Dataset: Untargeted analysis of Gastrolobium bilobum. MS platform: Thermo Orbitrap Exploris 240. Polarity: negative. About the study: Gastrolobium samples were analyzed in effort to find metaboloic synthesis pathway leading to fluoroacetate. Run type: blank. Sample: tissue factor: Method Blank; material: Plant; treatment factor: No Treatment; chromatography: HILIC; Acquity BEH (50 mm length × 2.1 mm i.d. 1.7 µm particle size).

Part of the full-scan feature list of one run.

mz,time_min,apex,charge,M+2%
162.978,0.02,4.6e4,-,-
251.020,0.02,3.5e4,-,-
307.856,0.02,3.1e4,-,-
316.875,0.02,3.0e4,-,-
153.900,0.02,3.1e4,-,-
408.823,0.03,4.3e4,-,-
210.867,0.03,2.6e4,-,-
376.813,0.03,6.9e4,-,-
252.916,0.03,4.0e4,-,-
117.019,0.03,2.6e4,-,-
202.098,0.03,5.7e4,-,-
366.857,0.03,5.2e4,-,-
290.854,0.03,3.6e4,-,-
145.927,0.03,3.4e4,-,-
315.893,0.03,2.8e4,-,-
136.892,0.04,5.0e4,-,-
326.830,0.04,3.1e4,-,-
250.885,0.04,3.5e4,-,-
201.071,0.04,3.2e4,-,-
168.887,0.04,3.2e4,-,-
312.172,0.04,4.1e4,-,-
202.102,0.04,3.5e4,-,-
260.916,0.04,3.2e4,-,-
187.856,0.04,2.8e4,-,-
198.851,0.04,3.4e4,-,-
82.029,0.04,3.0e4,-,-
264.935,0.04,2.9e4,-,-
155.866,0.05,3.6e4,-,-
203.069,0.05,3.2e4,-,-
50.520,0.05,6.2e4,-,-
218.876,0.05,3.4e4,-,-
210.867,0.05,3.1e4,-,-
352.881,0.05,3.1e4,-,-
203.074,0.05,1.5e5,-,-
68.002,0.05,9.2e4,-,-
341.836,0.05,4.0e4,-,-
80.002,0.05,3.7e4,-,-
292.896,0.05,3.7e4,-,-
203.075,0.05,1.4e5,-,-
202.929,0.05,3.3e4,-,-
357.880,0.05,3.0e4,-,-
240.910,0.05,2.8e4,-,-
227.054,0.06,5.1e4,-,-
173.829,0.06,4.1e4,-,-
291.200,0.06,3.5e4,-,-
327.859,0.06,3.0e4,-,-
192.900,0.06,2.5e4,-,-
199.805,0.06,3.1e4,-,-
304.086,0.06,3.4e4,-,-
290.854,0.07,3.2e4,-,-
63.993,0.07,3.1e4,-,-
312.836,0.07,2.6e4,-,-
148.919,0.08,2.9e4,-,-
277.184,0.08,3.3e4,-,-
159.887,0.09,3.8e4,-,-
143.865,0.09,3.5e4,-,-
221.875,0.09,2.7e4,-,-
281.950,0.09,2.7e4,-,-
417.855,0.09,2.6e4,-,-
161.046,0.09,2.5e4,-,-
158.975,0.09,2.9e4,-,-
297.869,0.10,3.0e4,-,-
192.841,0.10,3.6e4,-,-
190.859,0.10,3.2e4,-,-
294.830,0.10,2.7e4,-,-
186.898,0.11,3.7e4,-,-
353.849,0.11,3.3e4,-,-
202.091,0.11,2.6e4,-,-
316.874,0.11,3.2e4,-,-
187.855,0.11,3.0e4,-,-
162.987,0.11,2.9e4,-,-
362.780,0.11,3.4e4,-,-
145.927,0.11,2.9e4,-,-
202.929,0.11,2.6e4,-,-
291.880,0.11,3.0e4,-,-
384.161,0.12,3.4e4,-,-
96.020,0.12,3.2e4,-,-
212.911,0.12,4.0e4,-,-
121.944,0.12,3.3e4,-,-
260.916,0.12,3.0e4,-,-
170.833,0.12,2.7e4,-,-
245.875,0.12,3.5e4,-,-
121.039,0.12,3.1e4,-,-
162.978,0.12,3.1e4,-,-
158.847,0.12,2.6e4,-,-
218.876,0.13,3.3e4,-,-
304.086,0.13,2.9e4,-,-
205.923,0.13,2.8e4,-,-
209.919,0.13,4.1e4,-,-
188.950,0.13,3.1e4,-,-
191.929,0.13,3.4e4,-,-
267.848,0.13,3.3e4,-,-
305.216,0.13,2.5e4,-,-
321.904,0.13,4.5e4,-,-
372.808,0.14,4.1e4,-,-
197.808,0.14,1.2e5,-,-
195.811,0.14,9.5e4,-,-
359.867,0.14,2.8e4,-,-
226.978,0.14,1.2e5,-,-
325.862,0.14,1.1e5,-,-
101.981,0.14,5.5e4,-,-
199.805,0.14,5.5e4,-,-
276.975,0.14,5.1e4,-,-
148.970,0.14,5.0e4,-,-
119.908,0.14,4.5e4,-,-
388.841,0.14,4.3e4,-,-
327.859,0.14,3.5e4,-,-
251.021,0.14,3.4e4,-,-
207.837,0.15,1.9e5,-,-
205.840,0.15,1.7e5,-,-
326.903,0.15,1.3e5,-,-
275.880,0.15,6.8e4,-,-
340.837,0.15,6.6e4,-,-
209.834,0.15,5.2e4,-,-
394.891,0.15,4.7e4,-,-
213.937,0.15,3.6e4,-,-
178.904,0.15,3.6e4,-,-
410.865,0.15,3.3e4,-,-
333.896,0.15,3.0e4,-,-
472.834,0.15,2.6e4,-,-
171.932,0.15,6.6e4,-,-
84.991,0.15,4.6e4,-,-
201.957,0.15,4.5e4,-,-
145.950,0.15,4.4e4,-,-
257.919,0.15,4.2e4,-,-
316.948,0.15,4.1e4,-,-
189.921,0.15,3.4e4,-,-
217.119,0.15,3.4e4,-,-
280.983,0.15,2.6e4,-,-
180.973,0.15,1.6e5,-,-
385.874,0.15,8.8e4,-,-
147.947,0.15,6.1e4,-,-
264.934,0.15,5.7e4,-,-
175.925,0.15,5.6e4,-,-
163.986,0.15,5.3e4,-,-
130.937,0.15,5.0e4,-,-
147.927,0.15,4.6e4,-,-
271.922,0.15,3.6e4,-,-
307.896,0.15,3.6e4,-,-
157.012,0.15,3.0e4,-,-
165.023,0.15,1.2e5,-,-
174.926,0.15,1.2e5,-,-
58.606,0.15,1.0e5,-,-
65.265,0.15,8.8e4,-,-
187.098,0.15,7.7e4,-,-
225.897,0.15,5.0e4,-,-
383.880,0.15,4.2e4,-,-
215.869,0.15,4.0e4,-,-
173.082,0.15,3.7e4,-,-
58.717,0.15,3.6e4,-,-
445.086,0.15,3.4e4,-,-
326.830,0.15,3.1e4,-,-
142.982,0.15,3.0e4,-,-
256.920,0.15,2.7e4,-,-
218.963,0.16,1.6e5,-,-
177.903,0.16,1.5e5,-,-
172.958,0.16,1.4e5,-,-
113.989,0.16,1.2e5,-,-
619.372,0.16,1.2e5,1,-
367.906,0.16,6.8e4,-,-
462.117,0.16,5.1e4,-,-
159.066,0.16,4.1e4,-,-
229.874,0.16,3.8e4,-,-
682.299,0.16,3.6e4,-,-
56.347,0.16,2.8e4,-,-
553.289,0.16,2.1e5,1,-
339.233,0.16,2.0e5,-,-
68.996,0.16,1.7e5,-,-
601.361,0.16,1.2e5,-,-
461.116,0.16,9.3e4,-,-
491.374,0.16,6.5e4,-,-
503.375,0.16,4.5e4,-,-
509.298,0.16,4.3e4,-,-
146.035,0.16,3.9e4,-,-
90.985,0.16,3.8e4,-,-
558.416,0.16,3.1e4,-,-
135.971,0.16,2.8e4,-,-
220.147,0.16,2.0e5,-,-
223.909,0.16,1.8e5,-,-
545.299,0.16,1.7e5,1,-
602.368,0.16,1.6e5,-,-
142.929,0.16,1.2e5,-,-
547.315,0.16,1.1e5,-,-
188.942,0.16,1.0e5,-,-
102.932,0.16,9.9e4,-,-
306.110,0.16,8.7e4,-,-
523.279,0.16,8.6e4,-,-
561.293,0.16,6.9e4,-,-
274.890,0.16,6.9e4,-,-
401.212,0.16,5.5e4,-,-
353.215,0.16,5.1e4,-,-
128.929,0.16,3.8e4,-,-
479.374,0.16,3.4e4,-,-
189.932,0.16,2.1e5,-,-
540.271,0.16,1.7e5,-,-
115.921,0.16,1.4e5,-,-
521.355,0.16,7.7e4,-,-
630.387,0.16,7.0e4,-,-
157.931,0.16,7.0e4,-,-
363.200,0.16,6.5e4,-,-
635.367,0.16,6.4e4,-,-
701.427,0.16,5.5e4,-,-
315.893,0.16,5.3e4,-,-
131.035,0.16,4.8e4,-,-
185.947,0.16,4.5e4,-,-
315.938,0.16,3.6e4,-,-
564.344,0.17,1.7e5,1,-
384.165,0.17,1.5e5,-,-
211.134,0.17,1.5e5,-,-
98.939,0.17,1.4e5,-,-
148.054,0.17,1.4e5,-,-
432.334,0.17,1.3e5,-,-
63.044,0.17,1.3e5,-,-
338.161,0.17,1.0e5,-,-
148.050,0.17,1.0e5,-,-
599.381,0.17,9.7e4,-,-
269.131,0.17,9.3e4,-,-
194.924,0.17,8.2e4,-,-
290.197,0.17,6.5e4,-,-
63.155,0.17,4.0e4,-,-
189.040,0.17,3.6e4,-,-
196.902,0.17,3.6e4,-,-
351.868,0.17,3.4e4,-,-
530.085,0.17,2.1e5,-,-
556.458,0.17,2.1e5,1,-
277.184,0.17,1.5e5,-,-
393.197,0.17,1.5e5,1,34
399.323,0.17,1.3e5,-,-
291.200,0.17,1.2e5,-,-
477.254,0.17,1.2e5,-,-
572.453,0.17,1.2e5,-,-
117.929,0.17,1.2e5,-,-
511.328,0.17,1.1e5,-,-
216.088,0.17,1.1e5,-,-
265.148,0.17,1.1e5,-,-
82.972,0.17,1.1e5,-,-
165.019,0.17,1.0e5,-,-
339.200,0.17,9.7e4,-,-
372.304,0.17,9.5e4,-,-
219.950,0.17,9.4e4,-,-
437.256,0.17,9.2e4,-,-
88.004,0.17,8.2e4,-,-
227.059,0.17,7.7e4,-,-
270.208,0.17,7.7e4,-,-
145.931,0.17,7.5e4,-,-
145.942,0.17,7.0e4,-,-
339.185,0.17,6.6e4,-,-
201.113,0.17,5.2e4,-,-
135.012,0.17,4.8e4,-,-
114.934,0.17,4.5e4,-,-
191.056,0.17,4.4e4,-,-
371.259,0.17,4.4e4,-,-
251.096,0.17,4.4e4,-,-
391.181,0.17,4.4e4,-,-
133.014,0.17,3.8e4,-,-
161.046,0.17,2.6e4,-,-
528.088,0.17,2.0e5,-,-
596.334,0.17,2.0e5,1,-
60.780,0.17,1.6e5,-,-
379.195,0.17,1.6e5,-,-
78.919,0.17,1.5e5,-,-
503.066,0.17,1.5e5,-,-
80.917,0.17,1.5e5,-,-
501.069,0.17,1.2e5,-,-
195.906,0.17,1.1e5,-,-
99.926,0.17,1.0e5,-,-
305.216,0.17,9.1e4,-,-
540.983,0.17,8.6e4,-,-
353.201,0.17,8.1e4,-,-
225.113,0.17,8.0e4,-,-
103.004,0.17,7.3e4,-,-
61.002,0.17,7.0e4,-,-
303.160,0.17,6.9e4,-,-
263.165,0.17,6.9e4,-,-
157.123,0.17,6.5e4,-,-
317.212,0.17,6.4e4,-,-
98.907,0.17,6.0e4,-,-
279.161,0.17,6.0e4,-,-
371.202,0.17,5.8e4,-,-
341.179,0.17,5.8e4,-,-
162.987,0.17,4.9e4,-,-
148.919,0.17,4.7e4,-,-
72.993,0.17,4.3e4,-,-
112.999,0.17,4.1e4,-,-
115.004,0.17,3.3e4,-,-
270.135,0.17,3.1e4,-,-
683.262,0.17,2.1e5,1,103
537.294,0.17,2.1e5,-,-
120.032,0.17,1.5e5,-,-
400.263,0.17,1.4e5,-,-
562.008,0.17,1.4e5,1,-
171.066,0.17,1.3e5,-,-
87.009,0.17,1.2e5,-,-
386.282,0.17,1.1e5,-,-
355.159,0.17,1.1e5,-,-
253.072,0.17,1.0e5,-,-
191.020,0.17,8.1e4,-,-
461.324,0.17,8.1e4,-,-
606.341,0.17,7.9e4,-,-
409.224,0.17,7.8e4,-,-
425.339,0.17,7.6e4,-,-
434.305,0.17,7.0e4,-,-
158.976,0.17,6.2e4,-,-
363.973,0.17,6.0e4,-,-
199.007,0.17,5.8e4,-,-
145.927,0.17,4.7e4,-,-
114.990,0.17,4.5e4,-,-
80.002,0.17,4.4e4,-,-
255.129,0.17,4.2e4,-,-
187.061,0.17,3.5e4,-,-
130.958,0.17,3.0e4,-,-
82.028,0.17,2.6e4,-,-
355.177,0.18,1.6e5,-,-
337.213,0.18,1.5e5,-,-
396.312,0.18,1.5e5,-,-
566.004,0.18,1.4e5,-,-
272.187,0.18,1.3e5,-,-
327.164,0.18,1.1e5,-,-
281.950,0.18,1.0e5,-,-
364.286,0.18,9.6e4,-,-
444.334,0.18,8.8e4,-,-
62.985,0.18,7.9e4,-,-
228.161,0.18,7.5e4,-,-
177.096,0.18,7.0e4,-,-
211.098,0.18,6.2e4,-,-
348.859,0.18,5.8e4,-,-
258.171,0.18,4.7e4,-,-
202.929,0.18,4.1e4,-,-
79.018,0.18,4.0e4,-,-
112.980,0.18,4.0e4,-,-
210.901,0.18,3.8e4,-,-
333.207,0.18,3.7e4,-,-
209.118,0.18,3.3e4,-,-
386.292,0.18,2.1e5,-,-
415.282,0.18,2.1e5,-,-
239.903,0.18,1.5e5,-,-
239.092,0.18,1.4e5,-,-
152.035,0.18,1.2e5,-,-
441.297,0.18,1.1e5,-,-
213.880,0.18,9.6e4,-,-
446.222,0.18,8.9e4,-,-
393.276,0.18,8.3e4,-,-
236.953,0.18,8.3e4,-,-
457.292,0.18,7.6e4,-,-
369.276,0.18,7.3e4,-,-
275.165,0.18,7.2e4,-,-
399.250,0.18,6.5e4,-,-
400.209,0.18,4.7e4,-,-
207.931,0.18,4.4e4,-,-
264.935,0.18,4.1e4,-,-
458.349,0.18,4.0e4,-,-
227.093,0.18,3.0e4,-,-
416.321,0.18,2.0e5,-,-
353.161,0.18,1.9e5,-,-
299.259,0.18,1.8e5,-,-
432.271,0.18,1.7e5,-,-
458.287,0.18,1.5e5,-,-
439.306,0.18,1.2e5,-,-
387.251,0.18,1.2e5,-,-
331.933,0.18,1.1e5,-,-
444.297,0.18,1.0e5,-,-
118.924,0.18,7.7e4,-,-
387.287,0.18,7.2e4,-,-
411.286,0.18,7.1e4,-,-
465.292,0.18,6.5e4,-,-
262.976,0.18,4.7e4,-,-
385.235,0.18,2.1e5,1,-
474.283,0.18,1.8e5,-,-
281.140,0.18,1.7e5,-,-
404.240,0.18,1.6e5,-,-
220.098,0.18,1.1e5,-,-
464.323,0.18,9.5e4,-,-
241.145,0.18,8.6e4,-,-
249.150,0.18,7.3e4,-,-
102.957,0.18,5.9e4,-,-
129.019,0.18,3.5e4,-,-
421.141,0.18,2.0e5,-,-
518.259,0.18,2.0e5,-,-
400.271,0.18,1.2e5,-,-
455.263,0.18,8.7e4,-,-
491.240,0.18,8.2e4,-,-
227.055,0.18,7.4e4,-,-
197.020,0.18,7.2e4,-,-
422.286,0.18,7.1e4,-,-
205.840,0.18,6.4e4,-,-
108.936,0.18,4.6e4,-,-
267.124,0.18,4.3e4,-,-
186.934,0.18,4.2e4,-,-
321.139,0.19,1.9e5,-,-
401.230,0.19,1.7e5,-,-
394.220,0.19,1.5e5,-,-
377.230,0.19,1.4e5,-,-
417.261,0.19,1.4e5,-,-
434.215,0.19,1.3e5,-,-
401.265,0.19,1.2e5,-,-
384.276,0.19,9.5e4,-,-
380.281,0.19,7.3e4,-,-
442.281,0.19,7.1e4,-,-
169.051,0.19,7.1e4,-,-
307.080,0.19,6.6e4,-,-
